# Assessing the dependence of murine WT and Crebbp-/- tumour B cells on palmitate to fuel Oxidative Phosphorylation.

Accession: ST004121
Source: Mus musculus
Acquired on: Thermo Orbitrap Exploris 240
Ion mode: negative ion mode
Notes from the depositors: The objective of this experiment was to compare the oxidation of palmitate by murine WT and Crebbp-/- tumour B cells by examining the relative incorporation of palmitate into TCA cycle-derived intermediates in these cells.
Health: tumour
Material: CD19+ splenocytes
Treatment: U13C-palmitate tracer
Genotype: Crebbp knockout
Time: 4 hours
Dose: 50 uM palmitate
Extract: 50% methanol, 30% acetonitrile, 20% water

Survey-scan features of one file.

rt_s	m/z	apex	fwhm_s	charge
1277	94.981	1.4e6	12	-
1279	186.104	9.4e5	41	-
1282	157.123	1.1e6	15	-
1283	81.046	2.4e6	16	-
1285	163.062	1.4e6	12	-
1287	80.965	1.3e6	16	-
1290	163.062	1.4e6	9	-
1292	166.054	5.7e6	40	-
1292	81.046	2.4e6	5	-
1292	94.981	1.4e6	7	-
1293	157.123	1.0e6	4	-
1297	81.046	2.3e6	4	-
1299	166.054	5.8e6	8	-
1303	163.062	1.4e6	10	-
1304	186.104	8.7e5	4	-
1306	81.046	2.2e6	12	-
1308	166.054	5.9e6	8	-
1308	80.965	1.4e6	25	-
1310	81.046	2.2e6	8	-
1312	186.104	8.9e5	11	-
1313	163.062	1.4e6	6	-
1313	157.123	9.8e5	6	-
1316	166.054	5.8e6	8	-
1316	81.046	2.1e6	5	-
1325	81.046	2.3e6	17	-
1328	80.965	1.4e6	9	-
1330	94.981	1.2e6	7	-
1330	157.123	9.6e5	18	-
1333	166.054	6.3e6	30	-
1333	135.093	1.9e6	10	-
1334	94.981	1.2e6	4	-
1334	186.104	9.1e5	22	-
1335	80.965	1.3e6	7	-
1338	163.062	1.4e6	8	-
1339	94.981	1.2e6	8	-
1341	157.123	9.4e5	7	-
1343	81.046	2.2e6	5	-
1344	80.965	1.3e6	12	-
1345	94.981	1.2e6	4	-
1346	135.093	1.8e6	4	-
1346	157.123	9.2e5	4	-
1350	81.046	2.2e6	17	-
1350	186.104	8.8e5	15	-
1351	135.093	1.8e6	5	-
1356	94.981	1.2e6	20	-
1358	157.123	9.5e5	18	-
1359	166.054	6.1e6	12	-
1363	163.062	1.4e6	20	-
1365	186.104	8.8e5	9	-
1374	81.046	2.0e6	4	-
